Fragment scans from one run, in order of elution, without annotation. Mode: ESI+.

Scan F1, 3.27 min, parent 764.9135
143.081  12;
171.046  14;
189.058  11;
201.095  11;
229.131  10;
266.092  12;
336.144  10;
337.174  32;
365.170  25;
383.218  12;
394.201  11;
422.194  100;
423.199  29;
497.765  16;
498.266  14;
535.286  21;
536.289  10;
711.383  10

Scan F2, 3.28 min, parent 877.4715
86.047  14;
120.041  15;
143.081  16;
171.045  19;
189.057  19;
244.108  15;
270.124  17;
337.173  21;
365.168  17;
417.203  17;
422.194  100;
423.197  24;
507.286  20;
535.282  36;
536.294  17;
608.339  14;
610.328  21;
610.831  24

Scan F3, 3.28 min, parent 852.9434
70.013  17;
86.049  20;
143.082  27;
171.044  19;
173.060  25;
201.097  21;
207.087  22;
270.125  24;
337.173  29;
365.172  27;
422.196  97;
423.198  29;
439.175  19;
535.284  35;
574.806  19;
575.306  18;
851.440  15;
852.946  100

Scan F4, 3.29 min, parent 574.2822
70.013  37;
86.048  53;
110.028  26;
116.029  30;
120.039  55;
129.063  57;
143.045  20;
155.046  25;
159.059  35;
171.044  38;
173.060  50;
189.058  23;
201.097  26;
227.076  22;
302.133  100;
303.135  25;
342.152  20;
450.210  22

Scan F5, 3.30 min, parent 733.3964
86.012  20;
86.048  24;
120.040  19;
127.048  19;
143.081  34;
155.047  23;
171.044  43;
171.082  16;
256.146  17;
263.120  26;
284.140  20;
320.145  32;
399.179  24;
648.343  100;
648.844  100;
649.348  44;
730.378  25;
733.395  20

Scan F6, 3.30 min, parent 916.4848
86.048  11;
143.081  9;
171.046  12;
201.097  9;
226.095  43;
227.085  9;
229.092  10;
298.122  12;
316.131  10;
341.168  100;
342.172  16;
422.196  19;
433.199  10;
445.203  11;
454.258  11;
463.212  12;
576.304  10;
916.486  17

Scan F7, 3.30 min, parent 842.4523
86.048  20;
120.040  27;
143.081  17;
155.047  13;
156.042  12;
171.045  14;
173.059  22;
199.081  13;
227.080  14;
229.094  13;
270.125  16;
337.173  32;
365.173  25;
422.195  100;
423.196  24;
535.282  35;
574.803  22;
575.307  13

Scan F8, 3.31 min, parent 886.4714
86.048  11;
120.038  12;
155.047  17;
171.044  11;
229.133  15;
284.144  13;
302.134  12;
399.213  100;
400.218  22;
412.189  18;
422.195  31;
488.249  15;
511.267  12;
616.308  64;
617.307  13;
682.376  21;
784.382  14;
886.475  48

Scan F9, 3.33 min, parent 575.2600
70.013  11;
86.048  3;
115.008  5;
120.041  5;
129.063  3;
132.043  7;
159.058  6;
171.045  2;
187.057  8;
188.041  11;
189.056  3;
205.070  15;
246.101  19;
247.106  2;
274.099  10;
302.133  100;
303.136  21;
304.141  3

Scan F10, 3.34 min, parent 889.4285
189.059  16;
229.130  23;
256.123  15;
274.099  16;
284.121  40;
333.165  15;
371.160  16;
399.215  41;
412.189  77;
413.190  18;
422.197  49;
511.262  40;
512.266  15;
616.310  100;
617.310  33;
784.381  14;
886.477  14;
889.421  24

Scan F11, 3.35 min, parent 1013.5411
86.047  10;
120.039  8;
189.059  11;
213.098  100;
214.101  9;
226.095  15;
270.126  13;
316.134  15;
438.230  32;
439.215  32;
440.210  9;
445.201  13;
463.214  13;
548.304  8;
576.303  19;
801.415  13;
802.410  16;
1013.541  23

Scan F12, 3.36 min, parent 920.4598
171.044  12;
188.075  7;
227.080  7;
256.144  6;
263.119  29;
284.141  8;
320.148  9;
341.169  7;
342.156  13;
375.155  7;
433.200  100;
434.203  25;
460.250  9;
488.244  12;
716.363  24;
717.370  11;
917.484  7;
920.456  23

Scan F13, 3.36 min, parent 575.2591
70.013  13;
86.048  10;
120.040  28;
129.064  8;
132.042  8;
159.059  7;
171.044  7;
187.057  12;
188.042  6;
201.095  6;
205.070  13;
229.130  5;
246.102  14;
274.098  7;
302.133  100;
303.138  22;
330.166  10;
348.179  7

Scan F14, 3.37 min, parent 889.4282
86.048  27;
120.041  29;
136.039  23;
143.081  26;
171.046  23;
189.058  26;
201.095  22;
227.078  29;
244.106  27;
284.120  38;
316.136  29;
333.160  26;
412.189  100;
422.194  27;
511.263  38;
616.309  59;
617.308  35;
889.441  31

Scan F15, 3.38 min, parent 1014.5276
120.040  9;
189.058  8;
213.097  100;
226.094  9;
227.077  11;
270.125  10;
316.135  15;
438.229  17;
439.212  60;
440.216  13;
445.200  12;
463.213  11;
552.305  8;
576.300  28;
577.305  10;
802.406  21;
803.410  14;
1014.519  23

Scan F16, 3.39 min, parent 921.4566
70.013  11;
263.119  16;
284.140  11;
337.173  14;
412.193  13;
422.194  43;
433.201  100;
434.206  19;
445.200  11;
460.248  17;
535.278  15;
553.297  24;
616.310  16;
716.370  26;
798.405  13;
799.395  12;
918.475  16;
921.460  23

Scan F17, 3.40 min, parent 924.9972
143.081  17;
189.058  17;
263.119  15;
337.172  15;
365.169  14;
412.192  22;
422.195  64;
433.201  26;
434.204  24;
525.298  14;
535.284  24;
553.296  43;
554.300  15;
799.390  16;
921.462  20;
922.019  100;
923.021  29;
924.997  23

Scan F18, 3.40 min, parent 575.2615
70.014  20;
86.048  27;
110.029  18;
116.028  17;
120.039  52;
127.048  16;
129.064  28;
132.044  11;
155.046  11;
183.121  12;
188.042  17;
205.070  25;
229.131  15;
246.103  15;
302.133  100;
303.135  23;
330.165  18;
348.174  11

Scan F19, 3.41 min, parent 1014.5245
120.039  11;
143.081  13;
189.062  11;
213.098  100;
214.101  11;
229.094  15;
235.087  11;
244.108  13;
270.125  13;
340.174  11;
439.209  81;
440.214  19;
463.211  32;
548.303  12;
558.238  10;
576.304  32;
802.410  19;
1014.519  33

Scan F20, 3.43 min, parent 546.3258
70.012  31;
84.032  14;
86.014  12;
86.048  70;
110.028  18;
116.029  24;
120.040  57;
129.062  52;
136.038  15;
171.045  17;
177.071  85;
205.071  100;
206.076  16;
229.131  22;
263.117  11;
318.167  79;
319.166  22;
335.225  11

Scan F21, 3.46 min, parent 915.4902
86.052  11;
120.040  8;
143.081  10;
263.121  10;
266.093  8;
320.145  14;
337.173  17;
342.159  7;
365.169  20;
366.172  7;
422.195  100;
423.196  24;
507.288  9;
535.285  36;
536.288  9;
576.298  9;
648.343  26;
648.844  23

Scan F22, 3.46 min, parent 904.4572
120.040  14;
143.083  13;
201.096  13;
207.088  11;
256.138  12;
263.119  25;
284.139  13;
320.143  13;
412.191  18;
417.205  100;
418.207  29;
422.195  15;
433.196  11;
460.248  13;
630.324  18;
700.367  20;
701.377  10;
904.461  27

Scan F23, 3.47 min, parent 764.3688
70.011  15;
86.048  17;
120.040  16;
127.049  14;
143.083  34;
159.056  32;
169.098  11;
171.044  15;
173.059  12;
185.138  12;
189.054  13;
201.097  25;
207.088  18;
229.130  13;
235.084  17;
302.134  100;
303.139  24;
729.345  14

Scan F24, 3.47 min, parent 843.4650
86.050  21;
120.042  34;
171.045  20;
189.058  18;
201.096  25;
205.075  19;
207.086  20;
226.095  22;
249.086  20;
318.167  71;
319.169  17;
431.259  21;
497.271  32;
527.243  20;
610.357  22;
646.307  100;
647.310  27;
814.451  17

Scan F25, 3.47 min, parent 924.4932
86.049  14;
116.031  7;
120.041  8;
155.048  9;
199.079  11;
226.094  7;
244.103  7;
316.136  7;
320.141  7;
337.170  7;
365.167  9;
422.195  44;
423.198  12;
507.285  7;
535.284  25;
536.281  9;
656.341  7;
922.020  100

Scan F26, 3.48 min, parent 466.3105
86.049  14;
145.066  17;
147.081  20;
157.067  15;
158.047  21;
159.082  19;
199.120  19;
209.107  18;
211.121  16;
213.137  27;
227.118  30;
227.156  28;
295.224  14;
319.227  56;
337.238  100;
338.242  22;
412.275  98;
413.277  29

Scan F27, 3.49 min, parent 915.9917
120.041  19;
201.096  9;
226.095  9;
227.078  10;
235.086  9;
270.121  9;
320.143  9;
337.174  21;
365.171  24;
422.195  100;
423.199  20;
435.192  9;
453.154  19;
507.289  10;
535.285  32;
536.292  10;
648.343  31;
648.843  23

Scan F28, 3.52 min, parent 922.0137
70.012  5;
86.048  7;
120.041  11;
143.082  13;
155.047  5;
189.060  10;
201.097  9;
207.087  9;
213.094  7;
229.094  9;
235.084  10;
270.124  6;
316.131  5;
348.181  6;
422.200  17;
445.202  5;
920.488  6;
922.017  100

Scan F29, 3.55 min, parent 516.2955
125.983  27;
159.083  9;
199.120  14;
208.037  17;
209.106  11;
211.121  7;
213.138  11;
227.119  24;
227.155  9;
241.171  7;
319.226  21;
335.223  7;
337.238  64;
338.242  17;
462.261  100;
463.264  31;
464.265  9;
480.271  5

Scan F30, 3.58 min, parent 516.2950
125.982  35;
159.083  10;
185.103  7;
199.120  14;
208.037  22;
209.106  14;
211.123  6;
213.137  15;
227.119  27;
227.155  12;
241.172  7;
319.227  24;
320.229  7;
337.239  66;
338.243  18;
462.261  100;
463.265  33;
464.263  8

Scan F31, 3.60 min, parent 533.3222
125.982  11;
147.969  10;
199.121  4;
208.038  9;
209.106  4;
213.138  6;
227.118  10;
227.155  5;
319.227  13;
337.239  47;
338.244  10;
413.254  4;
462.261  100;
463.265  30;
464.261  8;
480.272  12;
484.243  6;
502.252  4

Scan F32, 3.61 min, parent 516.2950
125.983  35;
159.083  10;
185.102  7;
199.120  14;
208.037  21;
209.107  14;
211.123  7;
213.137  15;
227.119  28;
227.155  10;
241.172  7;
319.227  27;
320.230  7;
337.239  63;
338.242  17;
462.261  100;
463.265  30;
464.263  8

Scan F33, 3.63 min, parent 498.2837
125.983  36;
129.065  10;
133.063  11;
199.121  22;
208.036  23;
209.106  15;
211.122  12;
213.139  21;
227.119  26;
227.154  22;
228.124  14;
229.135  12;
241.134  10;
319.226  37;
337.239  77;
338.243  21;
462.261  100;
463.264  31

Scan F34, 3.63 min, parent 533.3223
125.982  12;
147.968  8;
159.083  3;
208.037  7;
209.105  5;
213.138  5;
227.119  11;
227.155  4;
319.226  11;
337.239  35;
338.241  12;
462.261  100;
463.265  32;
464.261  8;
480.273  11;
481.278  4;
484.241  4;
498.289  3

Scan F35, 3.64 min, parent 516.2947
125.983  37;
159.084  10;
185.102  7;
199.120  15;
208.037  24;
209.106  13;
211.121  6;
213.138  16;
227.118  24;
227.155  11;
241.172  6;
319.227  27;
320.230  7;
337.238  65;
338.242  19;
462.261  100;
463.265  30;
464.262  8

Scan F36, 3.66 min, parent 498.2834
125.982  38;
143.047  15;
145.065  12;
157.070  11;
159.083  17;
199.118  18;
208.035  19;
209.106  20;
211.124  16;
213.138  19;
227.117  30;
227.153  18;
241.169  12;
319.229  29;
337.238  72;
338.243  16;
462.261  100;
463.266  25

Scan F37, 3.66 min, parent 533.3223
125.982  12;
147.969  9;
159.082  4;
199.120  5;
208.037  8;
213.138  8;
227.119  10;
319.226  11;
337.239  39;
338.241  10;
395.245  3;
413.257  4;
462.262  100;
463.263  25;
464.263  9;
480.273  9;
484.241  5;
502.252  5

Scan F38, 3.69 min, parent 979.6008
189.055  8;
335.223  13;
337.237  20;
410.260  11;
428.276  13;
446.283  38;
447.283  13;
462.262  100;
463.264  42;
464.260  18;
464.294  38;
465.289  12;
480.273  39;
481.271  11;
486.269  12;
498.286  17;
516.296  12;
560.261  15

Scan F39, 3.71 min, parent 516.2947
84.031  10;
125.982  27;
129.062  10;
147.970  9;
208.036  36;
209.106  14;
213.137  12;
227.119  20;
227.156  15;
319.228  21;
337.240  57;
338.244  17;
339.256  10;
355.253  10;
462.261  100;
463.267  22;
464.274  29;
465.274  11

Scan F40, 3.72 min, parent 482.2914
110.028  17;
120.039  13;
125.982  26;
129.062  19;
199.119  16;
227.118  28;
307.226  12;
317.210  31;
335.221  100;
336.224  32;
339.248  14;
353.234  36;
379.109  14;
410.258  56;
428.274  70;
429.272  17;
446.280  39;
464.279  30

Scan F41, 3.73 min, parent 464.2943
70.012  20;
84.032  21;
129.064  24;
158.049  21;
197.106  23;
209.107  26;
227.117  35;
235.122  20;
253.137  22;
307.226  25;
317.212  51;
335.223  100;
336.225  28;
353.235  63;
354.241  25;
379.107  25;
410.256  21;
428.273  31

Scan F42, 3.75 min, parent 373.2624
95.040  13;
107.043  13;
119.045  11;
131.047  13;
133.064  13;
145.064  25;
147.081  18;
157.066  10;
159.083  27;
161.098  10;
171.085  14;
173.101  16;
185.102  15;
199.120  19;
213.137  36;
247.148  12;
355.250  100;
356.254  24

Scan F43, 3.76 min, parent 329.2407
70.013  9;
84.031  7;
104.989  27;
109.020  6;
110.028  11;
112.046  9;
115.045  15;
116.029  10;
122.034  9;
149.025  100;
155.048  8;
158.061  21;
174.985  8;
175.086  25;
210.037  7;
225.072  6;
270.187  10;
329.237  14

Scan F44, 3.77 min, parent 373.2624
105.027  17;
107.043  14;
119.045  16;
133.063  13;
145.065  33;
147.081  17;
157.067  11;
159.084  21;
161.099  19;
173.102  12;
185.103  12;
199.120  22;
207.111  13;
213.138  41;
241.172  12;
245.130  13;
355.250  100;
356.254  26

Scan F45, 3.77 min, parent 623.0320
289.923  5;
331.940  8;
351.947  7;
353.942  5;
393.959  14;
411.972  4;
413.966  11;
415.964  11;
455.980  14;
457.975  6;
475.988  17;
477.984  31;
540.003  73;
541.007  9;
558.014  27;
623.032  100

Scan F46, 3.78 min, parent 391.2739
93.024  9;
95.039  12;
119.045  13;
129.063  9;
133.063  16;
143.048  10;
145.064  14;
147.080  20;
148.986  12;
159.082  14;
161.102  14;
187.119  9;
199.122  11;
213.138  18;
215.155  11;
337.237  18;
355.252  100;
356.252  27

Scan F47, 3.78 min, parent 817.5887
70.015  5;
84.032  5;
116.029  4;
120.039  10;
143.084  5;
171.045  7;
189.058  8;
226.092  6;
233.143  5;
337.240  9;
353.168  5;
355.251  100;
356.260  24;
373.176  5;
373.262  47;
374.263  22;
391.276  8;
445.206  5

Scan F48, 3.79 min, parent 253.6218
98.931  12;
106.031  4;
110.029  6;
116.944  9;
133.064  5;
134.955  7;
139.049  5;
145.064  4;
154.028  6;
166.991  6;
181.046  35;
194.977  8;
205.080  8;
209.042  27;
211.036  5;
227.057  100;
228.056  10;
237.042  5

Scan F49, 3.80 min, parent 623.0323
289.925  4;
331.939  10;
351.949  7;
353.942  5;
393.960  18;
413.966  11;
415.963  11;
455.981  16;
475.987  20;
477.982  33;
540.003  80;
541.006  7;
558.015  30;
623.033  100

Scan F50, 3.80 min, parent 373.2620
84.032  12;
105.025  15;
107.042  16;
119.047  11;
131.047  14;
133.064  18;
145.065  29;
147.080  15;
157.069  18;
159.082  35;
171.085  17;
199.121  24;
213.138  39;
241.170  16;
245.131  12;
247.146  14;
355.251  100;
356.256  26

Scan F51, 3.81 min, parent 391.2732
107.041  16;
119.043  21;
133.062  15;
145.064  23;
147.081  22;
157.070  14;
159.083  16;
161.099  16;
175.116  14;
199.121  14;
205.092  20;
207.111  18;
213.140  32;
299.184  13;
301.200  17;
319.226  15;
355.250  100;
356.250  28

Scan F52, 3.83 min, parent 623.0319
289.926  6;
331.940  8;
351.946  5;
353.944  4;
393.960  17;
395.955  4;
413.968  11;
415.963  11;
455.980  15;
457.978  4;
475.987  18;
477.983  33;
478.986  4;
540.003  84;
541.008  10;
558.015  31;
623.032  100

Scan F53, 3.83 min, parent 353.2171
70.013  13;
84.033  8;
98.930  7;
112.045  7;
119.042  7;
120.040  6;
121.061  8;
130.026  7;
133.061  10;
149.021  8;
196.106  7;
211.122  7;
229.053  6;
247.063  13;
247.144  6;
248.073  7;
351.173  9;
353.217  100

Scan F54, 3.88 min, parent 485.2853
158.047  6;
199.120  3;
209.106  5;
213.138  5;
227.119  8;
227.155  3;
319.226  12;
320.231  3;
337.239  41;
338.242  10;
412.276  100;
413.278  29;
414.282  5;
430.287  24;
431.290  7;
448.300  4;
466.310  3;
470.281  4

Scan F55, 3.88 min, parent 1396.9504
337.239  3;
412.275  40;
413.278  10;
430.287  62;
431.290  17;
432.291  3;
448.299  44;
449.303  13;
466.310  100;
467.314  28;
468.318  4;
931.634  16;
932.636  9;
933.644  3

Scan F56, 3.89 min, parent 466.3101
158.047  22;
159.083  12;
199.120  20;
209.106  23;
211.122  12;
213.138  22;
225.139  10;
227.119  30;
227.155  15;
229.135  8;
241.173  9;
295.225  9;
319.227  41;
320.231  10;
337.239  81;
338.242  22;
412.276  100;
413.280  28

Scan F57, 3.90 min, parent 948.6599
337.239  6;
412.276  58;
413.278  15;
414.281  2;
430.287  67;
431.289  20;
432.294  4;
448.299  42;
449.302  11;
450.305  2;
466.311  100;
467.314  30;
468.316  5;
483.339  5;
488.293  26;
489.296  4;
931.634  5;
932.640  3

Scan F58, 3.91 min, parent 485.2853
158.047  6;
199.121  3;
209.106  4;
213.137  4;
227.119  7;
227.156  3;
319.226  13;
320.230  3;
337.238  35;
338.242  10;
412.275  100;
413.279  28;
414.284  5;
430.287  25;
431.291  7;
448.300  5;
466.310  3;
470.284  3

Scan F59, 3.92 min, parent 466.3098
158.047  24;
159.083  13;
199.120  21;
209.106  25;
211.122  11;
213.138  27;
225.139  9;
227.119  31;
227.155  15;
229.134  9;
241.172  9;
295.224  8;
319.227  41;
320.230  12;
337.239  83;
338.242  21;
412.276  100;
413.279  30

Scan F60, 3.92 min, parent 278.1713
91.007  47;
105.026  57;
117.029  69;
129.031  26;
155.051  42;
178.047  31;
179.055  39;
191.057  100;
192.062  30;
193.072  17;
203.058  27;
204.065  32;
205.074  65;
218.083  72;
219.087  12;
233.109  87;
234.112  15;
278.171  43

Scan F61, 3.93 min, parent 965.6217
337.238  18;
338.241  5;
412.275  100;
413.279  27;
414.281  4;
430.287  67;
431.291  18;
448.298  26;
449.301  8;
464.276  67;
465.280  20;
466.309  31;
467.313  7;
482.288  13;
483.291  4;
500.300  14;
501.305  4;
504.257  3

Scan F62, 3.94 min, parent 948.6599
337.240  12;
412.276  65;
413.278  24;
430.287  74;
431.292  21;
448.298  39;
449.303  15;
464.276  7;
466.310  100;
467.312  30;
488.294  38;
522.281  25;
523.285  8;
538.252  20;
539.251  17;
544.265  47;
545.268  10;
557.261  8

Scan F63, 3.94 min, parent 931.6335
337.238  15;
397.260  6;
412.276  81;
413.276  19;
430.288  45;
431.289  14;
448.298  20;
464.274  7;
466.309  19;
486.259  12;
487.263  6;
488.295  5;
504.268  36;
505.271  8;
522.283  100;
523.286  33;
524.282  12;
538.253  11

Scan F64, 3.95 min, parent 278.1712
91.007  49;
105.026  48;
117.028  65;
129.031  23;
155.051  35;
178.047  30;
179.055  36;
191.056  100;
192.062  26;
193.072  13;
203.058  30;
204.065  31;
205.074  50;
218.083  63;
219.087  13;
233.109  73;
234.112  12;
278.171  37

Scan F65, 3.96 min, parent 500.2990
125.982  38;
135.079  10;
147.082  10;
161.099  13;
175.115  7;
177.096  8;
201.136  11;
208.037  18;
211.121  9;
215.154  19;
229.135  16;
257.170  8;
321.243  18;
339.254  39;
340.257  12;
464.277  100;
465.280  38;
466.276  10

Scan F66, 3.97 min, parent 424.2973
145.066  9;
171.084  9;
199.119  12;
225.139  9;
227.119  13;
235.126  11;
243.115  11;
245.131  25;
253.138  13;
271.151  24;
297.167  12;
307.225  12;
317.211  16;
335.223  56;
336.227  17;
353.234  100;
354.237  26;
371.247  26

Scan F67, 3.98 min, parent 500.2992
125.983  38;
135.078  10;
147.081  11;
149.098  9;
161.100  9;
175.117  8;
201.137  9;
208.038  20;
211.122  10;
215.154  18;
229.135  13;
321.244  17;
339.254  38;
340.258  10;
354.161  7;
464.276  100;
465.280  28;
466.280  8

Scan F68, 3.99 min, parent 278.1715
91.007  53;
105.026  66;
117.028  80;
129.031  22;
155.052  36;
178.047  24;
179.054  46;
191.057  100;
192.062  27;
193.074  26;
203.057  31;
204.066  33;
205.073  53;
217.075  15;
218.083  64;
233.109  78;
234.111  19;
278.172  35

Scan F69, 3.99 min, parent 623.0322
289.924  4;
331.940  6;
351.948  6;
353.942  5;
393.962  14;
413.968  10;
415.963  9;
455.980  11;
457.977  5;
475.987  17;
477.983  29;
478.988  4;
540.003  73;
541.005  7;
558.014  28;
623.033  100

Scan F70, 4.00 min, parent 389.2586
95.041  28;
119.044  30;
133.064  23;
143.049  26;
145.064  20;
157.065  25;
183.086  21;
185.103  19;
199.119  25;
223.126  22;
225.141  20;
243.154  20;
245.132  30;
317.209  25;
335.225  71;
353.233  100;
354.240  29;
371.243  22

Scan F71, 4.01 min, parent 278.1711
91.007  59;
98.930  12;
105.027  55;
115.013  15;
117.028  72;
129.031  24;
155.051  32;
178.047  28;
179.054  43;
191.057  100;
192.062  29;
203.058  35;
204.065  36;
205.073  66;
218.084  67;
219.088  12;
233.109  85;
278.171  45

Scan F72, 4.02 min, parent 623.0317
289.925  6;
331.939  10;
351.948  6;
353.940  4;
393.962  13;
413.968  9;
415.962  12;
455.980  13;
457.976  4;
475.987  18;
477.983  32;
540.003  83;
541.007  10;
558.013  27;
623.032  100

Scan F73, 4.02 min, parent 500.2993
121.060  10;
125.983  46;
133.065  10;
147.080  14;
149.099  10;
161.100  11;
203.113  11;
208.035  29;
211.124  11;
215.152  24;
229.134  15;
321.243  12;
339.255  28;
340.258  14;
426.287  14;
443.182  10;
464.275  100;
465.277  29

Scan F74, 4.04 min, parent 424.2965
86.048  13;
109.058  11;
143.049  24;
145.066  11;
197.104  17;
209.106  11;
211.120  13;
227.119  18;
243.114  11;
245.130  21;
253.139  24;
317.208  17;
325.237  11;
335.220  37;
336.230  11;
353.234  100;
354.239  41;
371.246  36

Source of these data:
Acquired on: impact HD
Extract: methanol
Medium: DSMZ medium 514
Setting: growth temperature 30 C
Run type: medium control
Title: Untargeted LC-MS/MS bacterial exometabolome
